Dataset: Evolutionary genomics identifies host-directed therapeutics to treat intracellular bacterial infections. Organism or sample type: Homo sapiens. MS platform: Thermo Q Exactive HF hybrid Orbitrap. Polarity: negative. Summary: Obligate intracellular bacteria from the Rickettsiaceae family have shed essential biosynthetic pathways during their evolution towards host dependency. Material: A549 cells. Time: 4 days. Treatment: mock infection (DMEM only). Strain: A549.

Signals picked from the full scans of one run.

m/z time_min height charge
704.5243 6.31 3.3e5 1
1562.2080 6.31 3.0e5 1
872.5995 6.31 2.0e5 -
674.5140 6.32 1.4e6 -
768.3576 6.32 2.6e5 -
763.4654 6.32 2.4e5 2
593.5303 6.32 2.0e5 -
813.6140 6.32 9.0e5 -
610.5423 6.32 8.3e5 1
781.5599 6.32 5.5e5 -
762.5454 6.32 4.9e5 -
906.6362 6.32 4.5e5 1
574.4978 6.32 4.2e5 1
802.5623 6.32 3.5e5 1
760.5146 6.32 3.4e5 1
786.5327 6.32 1.9e5 1
586.4983 6.32 1.8e5 -
880.6456 6.33 7.6e5 1
599.5459 6.33 7.3e5 -
613.5172 6.33 5.1e5 1
538.5205 6.33 4.5e5 1
1289.8471 6.33 3.8e5 1
819.5790 6.33 2.6e5 -
837.6152 6.33 2.6e5 -
1148.7701 6.33 2.0e5 2
601.5173 6.34 1.1e6 1
1446.1294 6.34 6.0e5 1
866.6308 6.34 5.5e5 1
297.1529 6.34 3.3e5 -
762.9641 6.34 3.2e5 -
326.1877 6.34 2.1e5 -
756.5908 6.35 2.3e5 1
1472.1448 6.36 1.1e6 1
821.2848 6.36 9.3e5 1
763.5240 6.36 3.6e5 1
885.5816 6.36 3.0e5 -
887.5688 6.36 2.4e5 1
730.4403 6.36 1.8e5 -
819.6291 6.36 1.8e5 -
311.1687 6.36 1.0e6 1
325.1843 6.36 9.1e5 -
265.1480 6.36 7.3e5 1
339.1999 6.36 6.0e5 1
592.5321 6.36 2.5e5 -
779.5747 6.36 2.0e5 -
768.5228 6.36 1.8e5 -
794.2652 6.37 7.3e5 1
801.2953 6.37 6.2e5 1
782.5321 6.37 3.9e5 1
701.4617 6.37 2.7e5 -
682.5067 6.38 3.6e5 1
884.6377 6.38 2.5e5 -
1432.0772 6.38 2.1e5 1
699.5229 6.38 1.0e6 -
1522.1613 6.38 5.2e5 1
1430.0883 6.38 3.0e5 -
701.5900 6.38 2.2e5 -
769.5201 6.38 2.0e5 -
685.5062 6.39 7.9e5 1
832.5492 6.39 4.1e5 1
1494.0929 6.39 3.6e5 -
1032.8042 6.39 3.5e5 1
813.5436 6.39 3.2e5 -
1470.0959 6.39 2.9e5 1
416.3101 6.39 2.7e5 -
1502.0946 6.40 1.6e6 1
770.5627 6.40 1.2e6 -
676.5286 6.40 7.8e5 -
301.7876 6.40 5.8e5 -
890.6397 6.40 3.5e5 -
1499.1588 6.40 3.0e5 -
750.1846 6.40 2.9e5 -
304.2364 6.40 2.8e5 -
441.3952 6.40 2.3e5 -
1444.0774 6.40 2.2e5 1
665.5368 6.40 1.8e5 -
923.6593 6.40 1.8e5 -
778.5642 6.41 6.7e5 -
1428.0791 6.41 5.5e5 1
1082.8207 6.41 4.2e5 1
635.4897 6.41 3.2e5 1
750.9240 6.41 3.0e5 1
418.3257 6.41 1.8e5 -
1478.0961 6.41 7.8e5 1
1562.1528 6.41 2.8e5 1
1101.7171 6.41 2.5e5 -
1495.0961 6.41 2.4e5 -
935.5978 6.42 4.0e5 1
1520.1084 6.42 3.5e5 1
750.1655 6.42 3.1e5 -
853.6100 6.42 2.5e5 -
1548.1687 6.42 2.1e5 -
1528.1114 6.42 1.9e5 -
711.5221 6.43 8.1e5 -
1462.1244 6.43 2.7e5 1
771.5654 6.43 2.5e5 -
779.6038 6.43 1.8e5 -
780.5558 6.44 1.2e6 1
842.6307 6.44 1.0e6 -
674.3510 6.44 9.4e5 1
